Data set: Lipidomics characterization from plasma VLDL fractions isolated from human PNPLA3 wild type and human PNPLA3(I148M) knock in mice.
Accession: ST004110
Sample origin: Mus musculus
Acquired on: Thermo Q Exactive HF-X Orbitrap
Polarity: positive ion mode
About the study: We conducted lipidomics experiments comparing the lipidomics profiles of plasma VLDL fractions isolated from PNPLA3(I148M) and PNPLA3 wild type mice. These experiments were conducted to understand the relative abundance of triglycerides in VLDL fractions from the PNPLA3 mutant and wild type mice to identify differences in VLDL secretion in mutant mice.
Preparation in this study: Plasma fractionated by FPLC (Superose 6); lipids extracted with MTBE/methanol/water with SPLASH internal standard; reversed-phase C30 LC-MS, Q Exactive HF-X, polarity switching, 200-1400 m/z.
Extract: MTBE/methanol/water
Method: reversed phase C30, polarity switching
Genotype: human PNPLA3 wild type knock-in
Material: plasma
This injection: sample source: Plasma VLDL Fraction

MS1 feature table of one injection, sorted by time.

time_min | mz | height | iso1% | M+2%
6.96 | 644.4950 | 4.7e5 | - | -
6.97 | 439.3826 | 3.9e5 | - | -
6.97 | 371.3156 | 3.7e5 | 26 | -
6.97 | 585.4772 | 2.8e5 | - | -
6.97 | 388.3421 | 2.2e5 | - | -
7.00 | 716.5521 | 3.2e5 | - | -
7.02 | 578.4184 | 4.9e5 | 36 | -
7.07 | 453.3981 | 2.0e5 | - | -
7.12 | 779.5218 | 2.3e5 | 100 | -
7.12 | 494.4418 | 2.0e5 | - | -
7.19 | 757.5085 | 3.8e5 | 78 | -
7.24 | 433.3889 | 3.4e5 | - | -
7.25 | 450.4155 | 6.1e5 | 31 | -
7.25 | 369.3514 | 3.0e5 | - | -
7.25 | 392.3735 | 1.8e5 | - | -
7.26 | 725.6880 | 3.2e5 | 50 | -
7.28 | 735.4951 | 4.7e5 | 112 | -
7.31 | 721.5858 | 7.7e5 | 50 | -
7.34 | 718.6468 | 9.2e5 | 43 | -
7.34 | 716.6303 | 1.9e5 | - | -
7.34 | 666.6022 | 1.9e5 | - | -
7.35 | 713.4821 | 6.2e5 | 93 | -
7.35 | 761.6966 | 1.9e5 | - | -
7.37 | 353.3024 | 2.1e5 | - | -
7.37 | 769.7144 | 1.8e5 | - | -
7.38 | 665.5973 | 3.5e5 | - | -
7.41 | 683.6575 | 7.6e5 | - | -
7.41 | 702.2142 | 4.0e5 | - | -
7.41 | 679.6355 | 3.6e5 | - | -
7.41 | 703.2147 | 3.2e5 | - | -
7.41 | 704.2127 | 2.4e5 | 42 | -
7.41 | 740.9852 | 1.8e5 | 100 | -
7.43 | 691.4693 | 6.9e5 | 82 | -
7.43 | 683.6093 | 4.2e5 | - | -
7.49 | 718.9718 | 2.2e5 | 93 | -
7.50 | 669.4561 | 6.5e5 | 87 | -
7.54 | 552.4841 | 2.1e5 | - | -
7.57 | 437.3609 | 2.0e5 | - | -
7.59 | 647.4429 | 7.3e5 | 83 | -
7.59 | 696.9591 | 2.2e5 | 72 | -
7.60 | 684.6129 | 2.1e5 | - | -
7.62 | 780.5185 | 1.9e5 | - | -
7.63 | 674.9462 | 1.7e5 | 91 | -
7.68 | 508.4576 | 7.7e5 | 30 | -
7.68 | 312.3260 | 5.6e5 | 16 | -
7.69 | 625.4295 | 5.8e5 | 70 | -
7.71 | 492.4029 | 1.9e5 | - | -
7.72 | 626.4331 | 1.9e5 | - | -
7.77 | 470.4207 | 2.3e5 | - | -
7.81 | 603.4167 | 4.0e5 | 89 | -
7.91 | 581.4035 | 2.7e5 | 65 | -
7.94 | 436.3578 | 5.2e5 | - | -
7.94 | 538.4236 | 4.2e5 | 35 | -
8.03 | 422.3417 | 6.7e5 | - | -
8.09 | 566.4997 | 5.1e5 | 29 | -
8.30 | 312.3260 | 1.8e5 | - | -
8.34 | 339.3452 | 4.3e5 | - | -
8.40 | 213.1096 | 2.5e5 | - | -
8.40 | 215.0792 | 2.4e5 | - | -
8.40 | 423.3451 | 2.3e5 | - | -
8.41 | 726.6114 | 2.4e5 | - | -
8.41 | 288.9219 | 2.3e5 | - | -
8.41 | 441.2978 | 1.9e5 | - | -
8.43 | 223.0700 | 9.2e5 | - | -
8.43 | 285.1308 | 4.7e5 | - | -
8.43 | 225.0655 | 4.3e5 | - | -
8.43 | 759.6733 | 3.3e5 | - | -
8.43 | 875.7569 | 2.5e5 | 56 | -
8.44 | 729.6511 | 6.4e5 | 52 | -
8.44 | 751.6331 | 5.4e5 | 71 | -
8.44 | 739.5737 | 5.3e5 | - | -
8.44 | 725.6877 | 3.1e5 | 47 | -
8.44 | 461.3365 | 2.6e5 | - | -
8.44 | 306.2719 | 2.3e5 | - | -
8.44 | 791.6899 | 2.0e5 | - | -
8.44 | 443.1832 | 1.9e5 | - | -
8.46 | 760.6676 | 3.0e5 | - | -
8.46 | 731.6619 | 2.3e5 | 58 | -
8.46 | 624.5411 | 2.1e5 | 63 | -
8.46 | 709.6824 | 2.1e5 | 62 | -
8.61 | 360.3236 | 5.2e5 | 27 | -
8.61 | 776.2336 | 3.3e5 | 75 | 55
8.65 | 838.5602 | 2.1e5 | 40 | -
8.70 | 790.5569 | 3.3e5 | 60 | -
8.74 | 606.4500 | 4.9e5 | 41 | -
8.74 | 781.5766 | 4.5e5 | 46 | -
8.83 | 814.5600 | 1.7e5 | 50 | -
8.87 | 738.5343 | 5.2e5 | 54 | -
8.87 | 462.2674 | 4.9e5 | 28 | -
8.87 | 540.3359 | 4.4e5 | 37 | -
8.87 | 760.5157 | 2.2e5 | 55 | -
8.89 | 673.5289 | 2.1e5 | - | -
9.37 | 209.1008 | 5.6e5 | - | -
9.37 | 512.5042 | 1.7e5 | - | -
9.71 | 466.5350 | 5.2e5 | 39 | -
9.79 | 215.1255 | 4.5e5 | - | -
9.85 | 851.2525 | 1.9e5 | 63 | 50
9.88 | 850.2519 | 2.0e5 | - | -
9.89 | 854.5551 | 3.3e5 | 60 | -
9.92 | 393.3392 | 9.4e5 | - | -
9.95 | 778.5393 | 2.3e5 | 56 | -
9.96 | 594.4499 | 3.3e5 | 34 | -
10.01 | 828.5547 | 4.1e5 | 51 | -
10.01 | 717.5553 | 2.8e5 | 37 | -
10.02 | 226.9515 | 2.4e5 | - | -
10.02 | 294.9389 | 1.7e5 | - | -
10.05 | 205.1296 | 4.7e5 | - | -
10.07 | 394.3505 | 1.2e6 | - | -
10.16 | 395.3502 | 4.2e5 | - | -
10.16 | 830.5554 | 3.0e5 | 36 | -
10.19 | 219.1450 | 2.3e5 | - | -
10.20 | 255.1063 | 4.4e5 | - | -
10.24 | 675.6232 | 2.0e5 | - | -
10.26 | 878.5704 | 4.9e5 | 55 | 25
10.29 | 674.6203 | 4.0e5 | - | -
10.30 | 680.5788 | 8.6e5 | 25 | -
10.30 | 639.5830 | 2.0e5 | 48 | -
10.36 | 675.5444 | 1.1e6 | 39 | 10
10.39 | 754.5390 | 6.3e5 | 46 | -
10.45 | 637.6248 | 6.1e5 | 43 | -
10.47 | 772.5495 | 6.0e5 | 47 | 17
10.47 | 830.5552 | 4.2e5 | - | -
10.48 | 362.1509 | 3.2e5 | - | -
10.55 | 801.5990 | 4.5e5 | 58 | 18
10.55 | 608.4657 | 2.2e5 | - | -
10.60 | 480.2782 | 3.0e5 | - | -
10.61 | 783.5940 | 6.3e5 | 56 | 15
10.61 | 659.6044 | 6.1e5 | - | -
10.61 | 705.5550 | 3.7e5 | 46 | -
10.61 | 498.2887 | 2.8e5 | - | -
10.61 | 553.3907 | 1.9e5 | - | -
10.63 | 531.4083 | 2.4e5 | - | -
10.63 | 826.5360 | 2.1e5 | 57 | -
10.66 | 723.5430 | 2.7e5 | 49 | -
10.67 | 227.1503 | 4.0e5 | - | -
10.67 | 775.5755 | 3.6e5 | 71 | -
10.67 | 660.6092 | 2.6e5 | - | -
10.85 | 874.5579 | 2.6e5 | 48 | -
10.85 | 768.5544 | 1.7e5 | - | -
10.86 | 683.6094 | 7.1e5 | - | -
10.86 | 331.1124 | 2.3e5 | - | -
10.92 | 762.5076 | 2.9e5 | 61 | -
11.00 | 705.5911 | 5.4e5 | 52 | -
11.00 | 852.5525 | 3.4e5 | 60 | -
11.01 | 305.2685 | 1.0e6 | - | -
11.01 | 801.5989 | 6.6e5 | 50 | -
11.01 | 684.6126 | 3.5e5 | - | -
11.01 | 207.6379 | 1.7e5 | - | -
11.02 | 802.5366 | 2.9e5 | 45 | -
11.04 | 212.1493 | 2.2e5 | - | -
11.05 | 253.1659 | 7.0e5 | - | -
11.07 | 774.5653 | 9.8e5 | 47 | -
11.07 | 371.2769 | 4.0e5 | - | -
11.10 | 727.5757 | 4.6e5 | 39 | -
11.13 | 924.2721 | 1.9e5 | 79 | 81
11.14 | 900.5610 | 5.3e5 | 56 | 20
11.14 | 623.5035 | 1.7e5 | - | -
11.16 | 211.1918 | 4.9e5 | - | -
11.17 | 493.4732 | 6.2e5 | 39 | -
11.17 | 227.1755 | 2.3e5 | - | -
11.17 | 350.2983 | 1.8e5 | - | -
11.20 | 224.1759 | 2.2e5 | - | -
11.23 | 253.1273 | 3.0e5 | - | -
11.24 | 778.5367 | 1.1e6 | 61 | -
11.24 | 325.1983 | 1.9e5 | - | -
11.24 | 235.1551 | 1.8e5 | - | -
11.24 | 665.5990 | 1.7e5 | - | -
11.26 | 207.1242 | 2.8e5 | - | -
11.26 | 227.1870 | 2.4e5 | - | -
11.27 | 281.1972 | 3.0e5 | - | -
11.27 | 788.5238 | 2.8e5 | 66 | -
11.29 | 239.1866 | 6.9e5 | - | -
11.29 | 300.2017 | 2.8e5 | - | -
11.29 | 295.1878 | 2.0e5 | - | -
11.29 | 279.0933 | 1.8e5 | - | -
11.30 | 721.5861 | 9.1e5 | 47 | -
11.30 | 279.2543 | 3.8e5 | - | -
11.30 | 241.2023 | 3.2e5 | - | -
11.30 | 411.3512 | 2.3e5 | - | -
11.30 | 223.0700 | 2.1e5 | - | -
11.30 | 259.1401 | 1.9e5 | - | -
11.30 | 210.1795 | 1.9e5 | - | -
11.33 | 343.1727 | 1.1e6 | - | -
11.33 | 549.5361 | 2.2e5 | - | -
11.33 | 277.2385 | 2.1e5 | - | -
11.33 | 241.1295 | 1.8e5 | - | -
11.33 | 224.1502 | 1.7e5 | - | -
11.33 | 323.1455 | 1.6e5 | - | -
11.35 | 225.1348 | 6.5e5 | - | -
11.35 | 738.5084 | 3.3e5 | 50 | -
11.35 | 253.2023 | 2.3e5 | - | -
11.35 | 671.6091 | 2.0e5 | - | -
11.35 | 232.1122 | 1.9e5 | - | -
11.35 | 446.3715 | 1.9e5 | - | -
11.35 | 693.5908 | 1.8e5 | - | -
11.36 | 217.1047 | 8.1e5 | - | -
11.36 | 293.2335 | 2.7e5 | - | -
11.36 | 257.1244 | 2.5e5 | - | -
11.36 | 257.1607 | 1.8e5 | - | -
11.36 | 255.2179 | 1.8e5 | - | -
11.38 | 201.6378 | 4.6e5 | - | -
11.38 | 201.6439 | 3.1e5 | - | -
11.38 | 203.1391 | 2.2e5 | - | -
11.38 | 329.1933 | 1.8e5 | - | -
11.38 | 201.8946 | 1.8e5 | - | -
11.39 | 856.5863 | 7.0e5 | 52 | 22
11.39 | 739.5725 | 4.3e5 | 45 | -
11.39 | 205.1449 | 2.7e5 | - | -
11.39 | 240.1148 | 2.6e5 | - | -
11.39 | 201.8887 | 2.2e5 | - | -
11.39 | 325.1617 | 2.1e5 | - | -
11.39 | 240.1453 | 1.8e5 | - | -
11.41 | 211.1170 | 7.8e5 | - | -
11.41 | 237.1710 | 3.8e5 | - | -
11.41 | 834.5996 | 2.2e5 | - | -
11.41 | 310.2352 | 1.8e5 | - | -
11.41 | 224.7993 | 1.6e5 | - | -
11.42 | 303.1175 | 5.5e5 | - | -
11.42 | 734.5780 | 4.1e5 | 40 | -
11.42 | 251.1866 | 2.7e5 | - | -
11.42 | 243.1564 | 2.3e5 | - | -
11.42 | 277.1284 | 2.2e5 | - | -
11.42 | 344.1762 | 2.2e5 | - | -
11.42 | 211.1806 | 1.8e5 | - | -
11.42 | 204.1595 | 1.7e5 | - | -
11.44 | 363.3105 | 1.7e5 | - | -
11.47 | 202.1300 | 8.1e5 | - | -
11.47 | 833.5893 | 4.3e5 | - | -
11.47 | 705.6391 | 3.6e5 | - | -
11.47 | 235.1301 | 2.0e5 | - | -
11.48 | 213.1347 | 5.7e5 | - | -
11.48 | 213.1598 | 3.1e5 | - | -
11.48 | 223.1185 | 2.3e5 | - | -
11.48 | 764.5593 | 2.0e5 | - | -
11.50 | 279.2179 | 3.4e5 | - | -
11.51 | 881.5160 | 7.9e5 | 52 | 21
11.51 | 261.1311 | 1.8e5 | - | -
11.51 | 903.4987 | 1.7e5 | - | -
11.53 | 947.5980 | 4.2e5 | 48 | -
11.53 | 747.6643 | 1.9e5 | - | -
11.53 | 353.1547 | 1.9e5 | - | -
11.53 | 302.3054 | 1.6e5 | - | -
11.54 | 719.5711 | 1.2e6 | 41 | -
11.54 | 802.5360 | 5.0e5 | 55 | -
11.54 | 786.6851 | 3.5e5 | 42 | -
11.54 | 785.6878 | 2.3e5 | - | -
11.54 | 231.0936 | 2.1e5 | - | -
11.54 | 319.1727 | 2.0e5 | - | -
11.56 | 725.6878 | 3.2e5 | - | -
11.56 | 268.1098 | 2.9e5 | - | -
11.56 | 875.7567 | 1.8e5 | - | -
11.57 | 760.6673 | 4.0e5 | - | -
11.57 | 251.1115 | 2.6e5 | - | -
11.57 | 226.1912 | 2.2e5 | - | -
11.57 | 327.1777 | 1.7e5 | - | -
11.58 | 376.3186 | 3.6e5 | - | -
11.58 | 255.1815 | 2.5e5 | - | -
11.58 | 790.5825 | 2.4e5 | - | -
11.58 | 243.1453 | 2.4e5 | - | -
11.58 | 339.1390 | 2.3e5 | - | -
11.58 | 551.2410 | 1.8e5 | - | -
11.58 | 415.3032 | 1.8e5 | - | -
11.58 | 323.1826 | 1.7e5 | - | -
11.58 | 430.3776 | 1.7e5 | - | -
11.60 | 746.6591 | 6.7e5 | - | -
11.60 | 782.4845 | 3.2e5 | 54 | -
11.60 | 359.1675 | 1.8e5 | - | -
11.60 | 311.1826 | 1.7e5 | - | -
11.61 | 254.0941 | 2.3e5 | - | -
11.63 | 885.5498 | 9.3e5 | 52 | 13
11.63 | 907.5317 | 5.1e5 | 45 | -
11.63 | 221.1398 | 2.9e5 | - | -
11.64 | 323.2984 | 3.1e5 | - | -
11.64 | 973.6128 | 2.2e5 | 76 | -
11.64 | 277.1406 | 2.1e5 | - | -
11.64 | 267.1569 | 1.7e5 | - | -
11.66 | 223.1554 | 5.8e5 | - | -
11.66 | 803.6063 | 4.9e5 | 54 | -
11.66 | 759.6725 | 4.8e5 | - | -
11.66 | 251.1501 | 2.8e5 | - | -
11.66 | 751.6334 | 2.2e5 | - | -
11.66 | 540.5357 | 2.1e5 | - | -
11.67 | 522.5081 | 2.2e5 | - | -
11.67 | 517.2566 | 2.1e5 | - | -
11.67 | 244.1656 | 1.9e5 | - | -
11.67 | 814.7157 | 1.9e5 | - | -
11.69 | 857.5159 | 2.8e5 | 53 | -
11.69 | 764.5241 | 2.7e5 | 59 | -
11.69 | 726.6116 | 2.5e5 | - | -
11.70 | 575.5037 | 1.2e6 | 37 | 12
11.70 | 835.5342 | 6.5e5 | 43 | -
11.70 | 208.1194 | 5.4e5 | - | -
11.70 | 229.1547 | 2.0e5 | - | -
11.70 | 388.2543 | 1.7e5 | - | -
11.72 | 241.1659 | 2.8e5 | - | -
11.72 | 231.1451 | 2.1e5 | - | -
11.72 | 313.1982 | 1.8e5 | - | -
11.73 | 341.1933 | 2.0e5 | - | -
11.75 | 226.9515 | 2.2e5 | - | -
11.78 | 237.0961 | 2.3e5 | - | -
11.79 | 267.1815 | 2.8e5 | - | -
11.81 | 213.1962 | 2.4e5 | - | -
11.81 | 341.2662 | 2.4e5 | - | -
11.82 | 327.2505 | 1.2e6 | 20 | -
11.82 | 878.5761 | 1.1e6 | 48 | 15
11.82 | 601.5192 | 4.6e5 | 42 | -
11.82 | 206.1034 | 4.3e5 | - | -
11.82 | 861.5489 | 2.0e5 | 61 | -
11.82 | 283.2244 | 2.0e5 | - | -
11.82 | 294.1549 | 1.7e5 | - | -
11.84 | 355.2817 | 4.5e5 | 23 | -
11.84 | 269.1720 | 2.3e5 | - | -
11.84 | 243.1089 | 2.1e5 | - | -
11.85 | 796.5772 | 3.0e5 | - | -
11.85 | 212.1587 | 1.9e5 | - | -
11.88 | 304.2494 | 2.3e5 | - | -
11.88 | 882.5947 | 1.9e5 | 62 | -
11.90 | 795.5736 | 1.2e6 | - | -
11.91 | 740.5228 | 2.7e5 | 46 | -
11.93 | 377.3261 | 3.3e5 | - | -
11.93 | 858.5939 | 2.2e5 | 55 | -
11.94 | 410.3478 | 8.7e5 | - | -
11.94 | 816.5909 | 6.6e5 | 53 | -
11.94 | 902.5763 | 4.8e5 | 59 | -
11.94 | 299.1825 | 3.5e5 | - | -
11.94 | 277.0694 | 1.7e5 | - | -
11.96 | 209.1762 | 1.0e6 | - | -
11.96 | 226.1743 | 4.7e5 | - | -
11.96 | 209.1398 | 4.1e5 | - | -
11.96 | 315.1775 | 2.5e5 | - | -
11.97 | 778.5365 | 5.2e5 | 49 | -
11.97 | 275.1236 | 2.5e5 | - | -
11.97 | 766.5367 | 2.3e5 | - | -
11.99 | 246.1279 | 2.5e5 | - | -
12.00 | 443.3344 | 2.4e5 | - | -
12.02 | 445.3676 | 5.3e5 | - | -
12.02 | 740.5605 | 3.0e5 | - | -
12.02 | 281.1356 | 2.6e5 | - | -
12.02 | 498.4004 | 2.6e5 | - | -
12.02 | 339.1775 | 1.9e5 | - | -
12.02 | 267.2180 | 1.8e5 | - | -
12.02 | 855.7417 | 1.8e5 | - | -
12.03 | 349.2948 | 7.6e5 | - | -
12.03 | 229.1296 | 5.3e5 | - | -
12.03 | 805.6225 | 3.3e5 | - | -
12.03 | 399.3084 | 2.3e5 | - | -
12.03 | 344.2280 | 2.2e5 | - | -
12.03 | 505.5095 | 2.0e5 | - | -
12.04 | 798.7209 | 3.9e5 | - | -
12.06 | 570.5474 | 5.8e5 | - | -
12.06 | 234.0973 | 5.7e5 | - | -
12.06 | 772.5302 | 2.8e5 | - | -
12.06 | 685.5556 | 1.9e5 | - | -
12.06 | 213.0982 | 1.7e5 | - | -
12.07 | 814.7151 | 4.1e5 | 65 | -
12.07 | 265.2387 | 2.0e5 | - | -
12.07 | 801.7275 | 1.7e5 | - | -
12.09 | 770.6906 | 1.1e6 | 35 | -
12.09 | 743.6778 | 1.1e6 | 63 | -
12.09 | 847.6042 | 8.8e5 | 43 | -
12.09 | 521.5046 | 4.9e5 | - | -
12.09 | 744.7010 | 4.6e5 | - | -
12.09 | 787.7107 | 2.4e5 | - | -
12.10 | 769.6924 | 9.4e5 | - | -
12.10 | 745.6562 | 7.1e5 | - | -
12.10 | 755.6782 | 6.0e5 | 40 | -
12.10 | 227.1139 | 4.2e5 | - | -
12.10 | 263.1250 | 2.4e5 | - | -
12.10 | 237.1342 | 1.7e5 | - | -
12.10 | 279.1065 | 1.7e5 | - | -
12.12 | 789.6835 | 9.5e5 | 58 | -
12.12 | 683.6094 | 6.9e5 | - | -
12.12 | 822.6011 | 5.4e5 | - | -
12.12 | 246.1014 | 4.8e5 | - | -
12.13 | 766.5736 | 5.9e5 | - | -
12.13 | 268.0141 | 4.2e5 | - | -
12.15 | 896.5413 | 8.1e5 | - | -
12.16 | 224.7969 | 1.0e6 | - | -
12.16 | 878.5760 | 8.2e5 | - | -
12.17 | 806.9793 | 1.0e6 | - | -
12.17 | 806.1353 | 9.6e5 | - | -
12.19 | 806.1650 | 1.1e6 | - | -
12.19 | 685.5902 | 6.9e5 | - | -
12.19 | 716.5626 | 5.3e5 | - | -
12.19 | 807.7381 | 5.0e5 | - | -
12.20 | 829.0538 | 9.5e5 | - | -
12.20 | 807.1581 | 5.3e5 | - | -
12.20 | 301.4872 | 4.6e5 | - | -
12.22 | 845.5302 | 6.6e5 | - | -
12.22 | 807.9851 | 5.9e5 | - | -
12.25 | 268.0142 | 5.3e5 | - | -
12.26 | 850.6063 | 9.6e5 | - | -
12.26 | 890.5243 | 5.4e5 | - | -
12.26 | 332.1491 | 4.2e5 | - | -
12.28 | 468.3898 | 6.6e5 | - | -
12.28 | 454.3739 | 5.8e5 | - | -
12.28 | 584.4738 | 5.5e5 | - | -
12.29 | 831.0692 | 7.7e5 | 138 | -
12.29 | 904.5888 | 5.9e5 | - | -
12.29 | 556.4423 | 4.4e5 | - | -
